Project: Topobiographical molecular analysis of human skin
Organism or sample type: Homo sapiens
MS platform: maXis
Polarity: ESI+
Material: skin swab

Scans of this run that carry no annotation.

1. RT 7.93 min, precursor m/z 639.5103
639.5022  100 / 133.0849  71 / 177.1114  62 / 313.3073  38 / 221.1372  35 / 357.3342  31 / 415.2521  27 / 141.1138  20 / 314.3074  18 / 309.1903  17 / 636.4357  17 / 269.2824  13 / 115.1125  13 / 117.0908  12

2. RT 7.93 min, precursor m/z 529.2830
529.2768  100 / 311.2916  20 / 450.4137  11 / 239.1471  5 / 142.9367  4 / 405.3543  4 / 107.0874  4 / 157.1220  4 / 425.3237  3 / 468.3579  3 / 201.1642  3 / 312.2963  3 / 233.1639  3 / 270.2319  3

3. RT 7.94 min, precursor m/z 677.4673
677.4592  100 / 675.5025  13 / 337.1083  13 / 365.1346  11 / 598.4725  11 / 107.0895  8 / 366.1431  8 / 512.3548  8 / 108.0834  8 / 353.7284  8 / 181.0632  7 / 426.2209  7 / 481.3025  7 / 279.1734  7

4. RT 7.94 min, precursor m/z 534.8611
311.2931  100 / 534.8554  51 / 532.3803  32 / 526.3318  24 / 528.3532  21 / 532.8718  20 / 526.8809  19 / 526.8419  18 / 312.2985  18 / 523.8616  15 / 524.3650  15 / 531.8793  15 / 524.8656  13 / 528.8666  13

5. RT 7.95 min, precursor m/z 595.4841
595.4764  100 / 133.0856  85 / 177.1110  55 / 371.2270  39 / 313.3078  37 / 357.3351  34 / 221.1359  31 / 551.4492  19 / 265.1617  15 / 269.2827  15 / 327.1994  14 / 225.2556  12 / 283.1731  11 / 372.2294  10

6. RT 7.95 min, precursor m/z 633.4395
633.4342  100 / 631.4749  10 / 554.4637  5 / 173.1490  3 / 175.1331  3 / 631.4074  3 / 95.0891  3 / 115.1143  2 / 214.1525  2 / 631.1018  2 / 117.0890  2 / 176.1373  2 / 174.1429  2 / 385.2225  2

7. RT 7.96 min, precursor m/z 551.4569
551.4495  100 / 327.1991  87 / 133.0850  81 / 177.1112  55 / 427.3358  33 / 313.3102  31 / 221.1358  27 / 357.3325  26 / 134.0862  23 / 507.4258  22 / 311.2938  22 / 117.0897  21 / 269.2825  21 / 225.2580  20

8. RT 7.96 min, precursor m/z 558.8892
311.2921  100 / 556.4011  62 / 547.8929  36 / 556.9050  31 / 312.2961  27 / 548.3920  21 / 550.3749  14 / 313.3012  12 / 550.8661  10 / 557.2867  7 / 133.0847  6 / 555.4274  6 / 551.3747  6 / 377.2105  5

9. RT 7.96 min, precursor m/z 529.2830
529.2750  100 / 311.2919  33 / 509.4323  17 / 233.1666  16 / 157.1191  16 / 239.1469  12 / 142.9350  12 / 241.1410  10 / 450.4082  10 / 510.4346  9 / 233.1849  9 / 526.4505  9 / 527.3673  8 / 508.4367  8

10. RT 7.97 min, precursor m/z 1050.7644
311.2933  100 / 312.2966  16 / 963.6201  7 / 573.3058  6 / 919.6069  6 / 529.2772  5 / 1048.6017  4 / 133.0897  4 / 1033.7262  4 / 1034.7292  4 / 1046.7288  4 / 1047.7209  4 / 545.2491  4 / 574.2961  4

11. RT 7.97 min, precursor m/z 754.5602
752.0740  100 / 751.5710  93 / 754.5505  61 / 752.5754  50 / 173.1524  13 / 115.1109  7 / 117.0896  6 / 743.0582  5 / 743.5610  5 / 231.1947  4 / 233.1752  3 / 115.0746  3 / 744.5632  3 / 445.3075  2

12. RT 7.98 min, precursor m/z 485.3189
405.3549  100 / 406.3584  29 / 195.1205  18 / 465.4022  14 / 133.0859  12 / 177.1088  10 / 313.2702  10 / 231.1903  9 / 199.1558  8 / 407.3662  8 / 476.3472  7 / 482.3697  7 / 483.3854  7 / 133.1050  7

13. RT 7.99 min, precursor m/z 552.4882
552.4821  100 / 507.4261  17 / 327.2003  10 / 133.0851  8 / 283.1747  6 / 508.4251  6 / 177.1111  5 / 313.3082  4 / 221.1385  4 / 311.2910  3 / 471.3644  3 / 357.3312  3 / 225.2554  3 / 269.2823  2

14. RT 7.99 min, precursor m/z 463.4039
463.3976  100 / 133.0854  83 / 239.1468  80 / 240.1507  28 / 177.1105  20 / 313.3098  19 / 151.0940  16 / 225.2574  16 / 270.2930  12 / 357.3362  11 / 141.1637  11 / 195.1202  11 / 269.2871  10 / 178.1165  10

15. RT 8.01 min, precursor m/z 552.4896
552.4825  100 / 471.3621  59 / 507.4245  31 / 472.3687  20 / 283.1759  12 / 427.3376  6 / 508.4280  6 / 473.3670  5 / 463.4006  4 / 177.1116  4 / 550.3832  4 / 546.3930  4 / 151.0912  3 / 117.0904  3

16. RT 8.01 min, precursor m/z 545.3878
449.3833  100 / 450.3854  42 / 466.4090  40 / 467.4106  18 / 451.3922  11 / 299.2966  10 / 177.1123  9 / 235.1620  8 / 124.9867  8 / 239.1483  8 / 343.3164  7 / 133.0798  5 / 297.2094  5 / 117.0938  5

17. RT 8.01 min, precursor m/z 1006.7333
1006.7252  100 / 311.2947  91 / 573.3009  36 / 312.2956  29 / 589.2795  15 / 574.3067  13 / 567.2929  12 / 727.4040  12 / 1003.6978  12 / 985.6691  12 / 989.7093  10 / 427.3418  10 / 1004.7246  10 / 133.0867  10

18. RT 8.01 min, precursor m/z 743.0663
743.0599  100 / 173.1529  57 / 231.1938  40 / 115.1111  27 / 117.0901  17 / 298.7391  13 / 289.2340  12 / 233.1751  10 / 270.2254  10 / 356.7866  10 / 385.7998  10 / 327.7622  9 / 328.2598  8 / 159.1356  8

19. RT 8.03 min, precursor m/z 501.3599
501.3529  100 / 405.3578  19 / 406.3532  8 / 422.3729  6 / 481.8173  5 / 214.1612  5 / 159.1329  5 / 312.3019  5 / 285.2385  5 / 188.0038  5 / 190.0073  5 / 209.1158  5 / 243.1705  5 / 441.3717  5

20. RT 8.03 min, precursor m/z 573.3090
573.3018  100 / 494.4295  23 / 493.4077  14 / 133.0809  13 / 469.3473  9 / 449.3771  8 / 142.9373  8 / 309.8603  8 / 405.2924  8 / 155.1875  7 / 247.1863  7 / 571.3624  7 / 409.2364  7 / 147.0713  7

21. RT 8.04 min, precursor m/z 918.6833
311.2933  100 / 918.6727  75 / 312.2971  17 / 789.9894  7 / 677.9745  7 / 565.9622  4 / 901.6483  4 / 321.9281  3 / 545.9539  3 / 133.0842  3 / 678.9805  2 / 902.6509  2 / 453.9514  2 / 433.9419  2

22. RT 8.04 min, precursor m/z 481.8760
463.3977  100 / 173.1523  46 / 481.8716  37 / 231.1939  25 / 464.4012  22 / 115.1112  17 / 214.1530  17 / 175.1314  17 / 117.0899  17 / 233.1735  16 / 243.1749  12 / 298.7388  11 / 269.7156  11 / 116.1128  11

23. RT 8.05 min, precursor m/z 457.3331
457.3279  100 / 311.2892  14 / 455.3173  13 / 177.1122  9 / 273.1076  9 / 215.1370  8 / 213.1557  8 / 132.0931  8 / 219.1418  8 / 237.2237  8 / 297.2523  7 / 297.2763  7 / 311.3600  7 / 118.0941  7

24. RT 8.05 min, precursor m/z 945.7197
573.3033  100 / 173.1521  85 / 231.1941  55 / 471.3636  46 / 289.2367  22 / 574.3058  22 / 115.1111  20 / 175.1302  13 / 117.0887  12 / 472.3658  11 / 347.2789  10 / 233.1709  10 / 174.1559  10 / 232.1984  9

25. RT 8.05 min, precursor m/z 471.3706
471.3647  100 / 117.0901  83 / 175.1321  61 / 233.1731  41 / 173.1518  26 / 115.0735  12 / 115.1116  10 / 234.1814  9 / 367.2588  9 / 309.2230  8 / 349.2574  7 / 291.2136  7 / 312.2961  7 / 176.1320  7

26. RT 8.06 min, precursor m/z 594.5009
594.4925  100 / 577.4678  92 / 578.4697  38 / 515.3909  20 / 133.0868  18 / 327.2014  18 / 471.3646  15 / 177.1105  10 / 239.1482  8 / 579.4811  7 / 95.0843  7 / 493.3984  5 / 309.1867  5 / 533.4404  5

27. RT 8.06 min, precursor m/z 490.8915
484.3471  100 / 481.8696  96 / 482.3715  67 / 173.1537  50 / 484.8483  41 / 115.1107  27 / 490.8846  26 / 231.1932  23 / 214.1538  23 / 482.8711  19 / 272.1952  19 / 243.1762  16 / 269.7191  16 / 485.3482  15

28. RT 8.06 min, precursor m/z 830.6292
311.2935  100 / 830.6201  86 / 312.2958  24 / 813.5889  7 / 814.5958  5 / 313.2975  5 / 133.0847  4 / 272.1917  3 / 827.5961  2 / 174.1560  2

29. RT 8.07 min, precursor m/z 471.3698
117.0901  100 / 175.1323  63 / 471.3634  52 / 233.1727  51 / 173.1522  32 / 115.0749  19 / 115.1104  14 / 291.2138  12 / 118.0928  10 / 176.1369  10 / 309.2216  9 / 234.1776  8 / 108.0861  7 / 425.3056  7

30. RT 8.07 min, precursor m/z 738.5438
311.2890  100 / 173.1529  100 / 117.0897  62 / 231.1960  35 / 175.1338  31 / 233.1731  26 / 291.2139  25 / 115.1111  22 / 312.2960  22 / 289.2342  22 / 721.5026  20 / 353.3030  19 / 269.7170  17 / 349.2546  17

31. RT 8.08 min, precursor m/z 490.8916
481.8711  100 / 484.3490  81 / 482.3720  65 / 173.1525  62 / 484.8496  45 / 243.1747  27 / 115.1108  24 / 490.8854  22 / 482.8733  18 / 214.1542  18 / 231.1947  18 / 117.0905  17 / 272.1956  16 / 269.7181  13

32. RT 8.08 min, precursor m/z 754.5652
752.0746  100 / 751.5724  91 / 752.5756  39 / 173.1519  12 / 115.1113  7 / 117.0905  6 / 233.1750  4 / 743.5576  3 / 175.1304  3 / 743.0551  3 / 231.1937  3 / 744.0612  2

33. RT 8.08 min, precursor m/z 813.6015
311.2931  100 / 312.2959  29 / 813.5899  26 / 353.3011  12 / 810.5592  10 / 177.1116  9 / 313.3057  9 / 444.3843  8 / 250.2120  8 / 483.4203  8 / 735.5286  8 / 105.0705  8 / 481.3658  8 / 117.0894  7

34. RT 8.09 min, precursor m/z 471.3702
175.1317  100 / 117.0904  100 / 233.1720  46 / 115.1109  37 / 173.1528  28 / 471.3640  26 / 115.0726  18 / 291.2151  10 / 159.1354  8 / 176.1352  7 / 349.2572  7 / 251.1830  7 / 125.0934  7 / 157.1223  6

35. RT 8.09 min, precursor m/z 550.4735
533.4397  100 / 550.4686  48 / 471.3639  44 / 534.4437  39 / 283.1751  28 / 133.0853  28 / 177.1127  17 / 339.3225  12 / 535.4451  9 / 472.3644  9 / 449.3790  8 / 134.0892  8 / 221.1375  8 / 284.1783  7

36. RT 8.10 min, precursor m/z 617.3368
617.3297  100 / 497.3755  10 / 538.4662  6 / 239.0873  6 / 142.9376  4 / 537.3752  4 / 513.3795  4 / 539.4682  4 / 498.3827  4 / 493.4075  3 / 493.3418  3 / 405.2910  3 / 135.0411  2 / 454.3558  2

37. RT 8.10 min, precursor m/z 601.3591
135.0435  100 / 269.1129  17 / 175.1328  13 / 599.4503  10 / 136.0466  9 / 137.0493  9 / 117.0894  5 / 246.1373  4 / 415.3177  4 / 161.0590  4 / 221.1301  4 / 270.1228  4 / 371.2339  4 / 580.6965  4

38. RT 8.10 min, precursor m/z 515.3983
515.3911  100 / 512.3959  22 / 177.0919  8 / 513.3534  8 / 125.1001  6 / 389.2622  6 / 513.3879  5 / 193.7749  5 / 121.0682  5 / 211.0883  5 / 309.1959  5 / 92.0277  5 / 182.0867  5 / 223.1388  5

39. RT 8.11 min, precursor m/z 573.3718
493.4111  100 / 494.4106  45 / 133.0876  19 / 299.2913  15 / 283.1771  12 / 284.1778  12 / 495.4168  11 / 343.3263  10 / 571.3920  10 / 314.3034  9 / 177.0885  8 / 257.0734  8 / 206.1321  8 / 227.1634  8

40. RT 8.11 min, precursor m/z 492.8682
492.8620  100 / 484.3488  59 / 481.8708  56 / 173.1531  39 / 484.8503  33 / 482.3723  32 / 490.3837  18 / 243.1751  17 / 115.1115  16 / 231.1948  14 / 214.1542  14 / 482.8735  13 / 272.1964  13 / 485.3501  11

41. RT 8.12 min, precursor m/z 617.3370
617.3292  100 / 497.3809  16 / 538.4611  11 / 142.9366  10 / 539.4709  7 / 537.3727  5 / 405.2915  4 / 498.3847  3 / 195.0581  3 / 513.3749  3 / 144.9387  3 / 151.0330  3 / 537.4340  3 / 493.3483  2

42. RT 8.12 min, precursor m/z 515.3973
515.3896  100 / 512.3995  18 / 513.4009  16 / 513.3569  16 / 297.2159  9 / 177.0874  9 / 339.2308  7 / 123.0443  6 / 264.1535  5 / 353.2201  5 / 134.0932  5 / 512.0115  5 / 120.0858  5 / 131.0737  5

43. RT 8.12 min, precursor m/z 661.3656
661.3569  100 / 541.4081  20 / 142.9390  6 / 542.4090  6 / 582.4926  5 / 239.0856  4 / 616.4434  4 / 538.4683  3 / 195.0609  3 / 265.1020  3 / 283.1149  2 / 557.4107  2 / 659.4724  2 / 467.3693  2

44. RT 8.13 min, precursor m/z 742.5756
311.2933  100 / 742.5660  77 / 173.1529  26 / 312.2968  24 / 725.5394  14 / 231.1950  12 / 115.1114  11 / 233.1729  8 / 269.7177  7 / 289.2368  7 / 117.0901  5 / 214.1549  5 / 298.7387  5 / 175.1318  4

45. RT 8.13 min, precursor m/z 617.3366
617.3301  100 / 538.4644  18 / 497.3789  9 / 142.9378  7 / 513.3785  6 / 537.4268  6 / 539.4689  4 / 239.0856  4 / 572.4178  3 / 537.3705  3 / 195.0581  3 / 227.1950  3 / 540.4771  2 / 237.0698  2

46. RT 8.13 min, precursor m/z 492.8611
492.8611  100 / 484.3490  77 / 481.8692  58 / 173.1524  43 / 482.3725  36 / 484.8492  35 / 214.1548  33 / 115.1111  28 / 243.1738  27 / 490.3808  19 / 490.8863  18 / 272.1945  17 / 117.0899  16 / 301.2173  15

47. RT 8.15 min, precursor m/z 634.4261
554.4607  100 / 537.4340  33 / 555.4637  29 / 559.4174  20 / 556.4702  10 / 233.1709  7 / 538.4414  6 / 141.1105  6 / 133.0852  5 / 539.4362  4 / 177.1106  3 / 231.1963  3 / 349.2507  3 / 199.1259  3

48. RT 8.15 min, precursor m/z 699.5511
311.2932  100 / 312.2970  27 / 699.5422  26 / 681.5132  22 / 603.4431  14 / 177.1095  7 / 682.5176  5 / 604.4436  5 / 133.0855  4 / 313.2968  3 / 443.3777  3 / 559.4202  2 / 617.3290  2

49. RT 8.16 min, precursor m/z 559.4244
557.3980  100 / 157.1234  83 / 511.3304  65 / 215.1617  63 / 233.1769  52 / 123.0825  47 / 206.1393  47 / 133.0889  43 / 173.1526  42 / 291.2161  42 / 227.2004  40 / 325.3069  40 / 159.1354  37 / 261.7098  37

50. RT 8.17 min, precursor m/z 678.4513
598.4874  100 / 603.4435  34 / 672.9803  31 / 599.4924  28 / 582.4913  23 / 581.4589  23 / 133.0850  13 / 673.4831  13 / 311.2919  10 / 365.1370  9 / 675.4460  8 / 600.4969  7 / 337.1010  7 / 676.4434  7

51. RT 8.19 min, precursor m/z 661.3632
661.3568  100 / 659.4746  17 / 541.4077  8 / 582.4915  6 / 581.4642  5 / 542.4084  5 / 195.0603  4 / 177.1094  3 / 650.9682  3 / 651.4687  3 / 133.0840  3 / 651.9699  3 / 371.2284  2 / 239.0860  2

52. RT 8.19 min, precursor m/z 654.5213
311.2923  100 / 637.4852  39 / 312.2964  30 / 575.3918  21 / 638.4928  15 / 650.9677  14 / 133.0875  9 / 313.3013  9 / 639.5028  9 / 338.1028  8 / 651.4533  6 / 309.1958  6 / 637.4299  6 / 353.2162  6

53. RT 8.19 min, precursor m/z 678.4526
598.4876  100 / 599.4911  29 / 603.4436  27 / 581.4614  20 / 582.4697  7 / 601.5038  7 / 365.1328  6 / 600.4937  6 / 673.4822  5 / 133.0845  5 / 371.2280  5 / 672.9777  4 / 675.4445  4 / 177.1090  4

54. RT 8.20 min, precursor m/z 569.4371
569.4333  100 / 311.2960  57 / 560.9161  52 / 561.4156  48 / 528.3902  30 / 312.2968  26 / 157.1215  25 / 530.8688  22 / 563.3936  21 / 567.3944  17 / 531.3697  17 / 561.9191  16 / 215.1615  15 / 528.9055  15

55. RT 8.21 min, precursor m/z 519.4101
519.4056  100 / 510.8897  81 / 511.3949  46 / 513.3680  38 / 173.1546  27 / 115.1113  22 / 513.8749  20 / 511.8940  18 / 231.1927  17 / 269.7177  17 / 232.1969  12 / 270.2218  11 / 289.2340  9 / 298.7411  9

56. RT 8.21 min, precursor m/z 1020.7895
1020.7756  100 / 173.1534  7 / 231.1943  6 / 117.0922  4 / 289.2352  4 / 115.1132  3 / 927.5878  3 / 928.6121  3 / 1016.5608  3 / 1003.7575  2 / 977.5087  2 / 968.0089  2 / 175.1544  2 / 227.0554  2

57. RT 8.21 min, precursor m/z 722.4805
642.5132  100 / 643.5188  45 / 626.5131  29 / 647.4667  18 / 627.5222  10 / 625.4883  9 / 644.5181  8 / 133.0854  6 / 645.5153  4 / 397.2951  3 / 719.6509  3 / 661.3341  3 / 720.4024  3 / 722.4859  3

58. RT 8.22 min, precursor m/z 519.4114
510.8909  100 / 519.4038  90 / 511.3921  62 / 513.3674  38 / 173.1523  36 / 311.2933  23 / 511.8964  20 / 231.1932  20 / 513.8729  14 / 117.0914  13 / 269.7208  12 / 298.7383  10 / 505.4106  10 / 327.7593  9

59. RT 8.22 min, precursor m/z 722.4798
642.5131  100 / 643.5147  38 / 647.4671  20 / 644.5192  18 / 626.5128  18 / 625.4882  10 / 227.2021  5 / 627.5136  5 / 645.5251  5 / 719.3273  3 / 133.0864  3 / 177.1103  3 / 228.1953  3 / 598.4822  2

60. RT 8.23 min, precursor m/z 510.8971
510.8940  100 / 173.1527  72 / 115.1128  46 / 233.1737  31 / 269.7161  30 / 270.2189  30 / 231.1941  29 / 214.1547  23 / 117.0898  23 / 298.7384  22 / 174.1560  22 / 289.2346  21 / 462.8481  19 / 203.1641  19

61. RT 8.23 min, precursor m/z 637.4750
637.4671  100 / 559.4155  46 / 560.4175  13 / 554.4565  13 / 629.4582  11 / 555.4595  11 / 628.9559  7 / 117.0884  7 / 173.1517  7 / 624.5111  6 / 115.1095  6 / 177.1081  6 / 215.1272  6 / 133.0869  6

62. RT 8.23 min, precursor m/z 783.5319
686.5400  100 / 691.4944  77 / 687.5421  35 / 688.5437  13 / 227.1981  9 / 707.4719  5 / 780.5770  4 / 255.2278  4 / 692.4956  3 / 768.4951  3 / 647.4974  3 / 780.4667  3 / 302.1984  3 / 669.5070  3

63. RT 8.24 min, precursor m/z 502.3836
173.1523  100 / 233.1730  86 / 117.0914  84 / 115.1107  82 / 175.1322  58 / 291.2146  55 / 231.1922  40 / 349.2543  39 / 499.3948  37 / 176.1353  28 / 500.3996  27 / 464.8371  22 / 232.1884  21 / 407.2977  17

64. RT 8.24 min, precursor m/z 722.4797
642.5147  100 / 643.5164  38 / 647.4689  19 / 625.4901  11 / 644.5251  9 / 626.4919  7 / 643.4330  5 / 227.1942  5 / 697.7643  4 / 703.3740  4 / 383.1609  4 / 397.7906  4 / 524.3406  4 / 720.4967  4

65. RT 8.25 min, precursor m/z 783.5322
691.4946  100 / 686.5378  89 / 687.5429  38 / 688.5468  14 / 227.1982  9 / 133.0853  7 / 707.4723  5 / 115.0728  5 / 214.1495  4 / 364.1771  4 / 115.1121  4 / 343.2696  4 / 691.3876  3 / 780.5794  3

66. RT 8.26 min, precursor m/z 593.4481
593.4429  100 / 585.4282  15 / 584.9252  14 / 215.1290  5 / 133.0842  5 / 177.1096  5 / 586.4359  4 / 576.4165  4 / 524.3536  3 / 587.4050  3 / 585.9337  3 / 161.1154  3 / 188.1048  3 / 231.1632  3

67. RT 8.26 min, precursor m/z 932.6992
932.6871  100 / 793.4312  25 / 794.4479  16 / 839.5546  16 / 439.3316  15 / 891.6466  13 / 173.1486  13 / 929.5271  10 / 833.5809  9 / 133.0867  9 / 227.1995  9 / 930.6628  9 / 795.4301  8 / 929.2230  8

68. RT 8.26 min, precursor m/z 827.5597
735.5219  100 / 730.5651  81 / 731.5709  36 / 732.5728  20 / 736.5235  18 / 337.1010  12 / 227.2057  8 / 118.0963  6 / 269.7308  6 / 105.0766  6 / 109.1007  6 / 175.1361  6 / 243.1706  6 / 713.5507  6

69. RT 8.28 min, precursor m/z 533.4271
533.4199  100 / 530.3639  51 / 524.9039  36 / 525.4030  36 / 173.1536  29 / 530.8506  25 / 231.1966  23 / 289.2359  21 / 513.8725  17 / 521.8563  17 / 531.3414  17 / 115.1107  15 / 522.3642  13 / 247.0417  12

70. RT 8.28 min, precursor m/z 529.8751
529.8709  100 / 521.8579  42 / 173.1503  35 / 521.3591  34 / 115.1108  32 / 522.3566  20 / 525.4133  18 / 396.2616  17 / 347.1409  16 / 510.8978  15 / 231.1940  15 / 526.3589  14 / 191.0149  14 / 280.1820  13

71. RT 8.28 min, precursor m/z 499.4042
175.1321  100 / 117.0906  93 / 173.1526  54 / 233.1736  49 / 115.1109  31 / 291.2154  16 / 115.0744  11 / 176.1370  10 / 497.3536  9 / 108.0847  9 / 349.2537  8 / 234.1768  8 / 118.0931  7 / 229.1427  6

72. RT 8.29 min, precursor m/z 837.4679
837.4601  100 / 717.5085  20 / 718.5129  13 / 736.5256  13 / 231.1934  8 / 830.6213  6 / 737.5295  5 / 269.7144  5 / 750.4089  5 / 834.5854  5 / 405.2924  4 / 719.5294  4 / 270.7047  4 / 717.5733  4

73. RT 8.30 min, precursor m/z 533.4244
533.4167  100 / 530.3679  67 / 531.8349  63 / 531.3347  62 / 530.3439  58 / 525.4042  47 / 173.1523  38 / 530.8431  34 / 530.8559  30 / 231.1923  27 / 522.3560  22 / 529.8698  22 / 305.0842  19 / 524.9029  18

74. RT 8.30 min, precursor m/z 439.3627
439.3568  100 / 137.1307  15 / 149.0934  14 / 135.1181  11 / 203.1826  10 / 111.1159  9 / 175.1465  9 / 149.1328  8 / 396.3763  8 / 135.0803  8 / 141.1266  8 / 146.0988  8 / 205.1968  8 / 95.0852  8

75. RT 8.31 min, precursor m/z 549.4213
549.4146  100 / 540.9007  47 / 541.4045  34 / 521.3588  16 / 541.9068  12 / 543.3866  11 / 133.0854  10 / 227.1290  9 / 543.8800  8 / 539.5011  8 / 547.4403  7 / 430.2838  7 / 333.1891  6 / 341.3044  6

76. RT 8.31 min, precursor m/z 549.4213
549.4136  100 / 540.9010  35 / 541.4056  16 / 543.3747  15 / 521.3526  12 / 177.1144  9 / 227.1293  8 / 543.8792  8 / 541.9012  7 / 133.0858  6 / 547.4232  5 / 215.1246  5 / 243.1829  5 / 157.1178  4

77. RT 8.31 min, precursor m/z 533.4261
533.4191  100 / 525.4103  39 / 524.9099  36 / 530.3756  36 / 530.8674  32 / 173.1528  26 / 531.3365  21 / 531.8382  21 / 529.8766  21 / 232.2034  19 / 521.8608  16 / 307.1074  14 / 531.3752  14 / 247.0426  13

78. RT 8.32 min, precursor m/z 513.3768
173.1527  100 / 231.1943  43 / 115.1108  42 / 117.0899  35 / 175.1320  24 / 233.1739  19 / 289.2358  12 / 185.1335  11 / 174.1553  10 / 214.1543  9 / 291.2148  8 / 347.2751  6 / 115.0736  5 / 349.2576  5

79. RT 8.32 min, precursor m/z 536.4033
536.3999  100 / 533.4202  51 / 533.9205  43 / 534.4248  31 / 532.8420  29 / 524.9101  25 / 533.8537  25 / 533.3612  22 / 511.3936  15 / 525.4011  14 / 173.1530  13 / 273.1372  11 / 349.2592  10 / 513.8784  10

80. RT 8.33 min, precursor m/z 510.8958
173.1528  100 / 510.8918  92 / 115.1115  49 / 231.1955  44 / 269.7180  42 / 233.1737  33 / 117.0911  29 / 243.1754  25 / 214.1533  25 / 347.2769  19 / 289.2360  18 / 174.1544  17 / 298.7401  16 / 272.1958  16

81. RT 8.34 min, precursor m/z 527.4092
524.3598  100 / 524.8620  83 / 525.3634  34 / 527.4016  28 / 518.8940  14 / 519.3892  10 / 525.8652  8 / 521.3636  7 / 521.8624  6 / 520.3871  3 / 133.0860  3 / 519.8955  3 / 493.3912  3 / 524.9731  2

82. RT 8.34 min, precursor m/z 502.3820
173.1525  100 / 175.1315  69 / 115.1115  65 / 233.1735  64 / 117.0900  46 / 496.8761  39 / 231.1941  34 / 291.2145  34 / 407.2983  27 / 174.1545  26 / 349.2575  23 / 292.2126  20 / 234.1747  18 / 425.3083  15

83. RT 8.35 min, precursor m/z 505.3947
505.3881  100 / 496.8745  85 / 173.1532  53 / 497.3778  49 / 233.1744  33 / 497.8800  28 / 499.8547  25 / 117.0906  24 / 115.1112  21 / 175.1321  19 / 291.2140  15 / 499.3546  14 / 292.2189  11 / 370.7303  10

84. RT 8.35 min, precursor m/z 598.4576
598.4521  100 / 596.5096  59 / 590.4337  27 / 589.9399  22 / 595.9214  12 / 215.1603  11 / 329.3043  10 / 141.1147  9 / 290.7254  9 / 580.4822  9 / 596.4239  9 / 157.1218  8 / 320.2419  8 / 291.2215  8

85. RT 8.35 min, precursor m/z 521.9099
510.8906  100 / 173.1522  78 / 513.3684  72 / 511.3919  70 / 519.4052  70 / 513.8701  46 / 519.9063  43 / 115.1107  34 / 269.7169  28 / 520.4077  23 / 231.1947  23 / 117.0903  21 / 511.8931  19 / 214.1539  17

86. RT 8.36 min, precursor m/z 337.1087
337.1042  100 / 162.9069  5 / 113.1294  5 / 133.0958  5 / 151.0960  5 / 321.3208  5 / 335.2079  5

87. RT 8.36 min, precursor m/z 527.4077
524.8619  100 / 524.3599  90 / 525.3634  61 / 525.8604  21 / 229.1422  16 / 518.8899  16 / 527.3999  14 / 339.2857  14 / 521.3627  12 / 493.3851  11 / 95.0866  9 / 511.3875  8 / 109.0999  8 / 195.1360  7

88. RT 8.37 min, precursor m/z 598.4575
598.4511  100 / 589.9379  34 / 596.5074  29 / 590.4397  21 / 592.4140  13 / 596.4249  13 / 596.9291  13 / 595.9208  12 / 117.0893  12 / 157.1228  10 / 590.9432  7 / 592.9187  6 / 533.3681  6 / 115.1100  5

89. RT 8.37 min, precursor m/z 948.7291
948.7170  100 / 133.0843  8 / 173.1555  7 / 269.7191  5 / 327.7606  5 / 946.7007  5 / 356.7748  5 / 177.1154  4 / 193.1277  3 / 931.6927  3 / 115.1099  3 / 366.7806  3 / 290.2330  3 / 322.2374  3

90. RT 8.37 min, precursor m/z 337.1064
337.1032  100 / 287.0781  6 / 157.0854  6 / 155.1453  6 / 205.2025  6 / 256.2595  5 / 97.0651  5 / 269.0976  5 / 334.2242  5 / 303.3017  5

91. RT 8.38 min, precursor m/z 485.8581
485.8524  100 / 477.3374  74 / 474.8610  50 / 483.3723  49 / 475.3616  41 / 477.8392  30 / 483.8780  29 / 133.0856  24 / 475.8749  19 / 348.7243  15 / 351.2036  14 / 478.3394  14 / 435.2281  11 / 232.1214  11
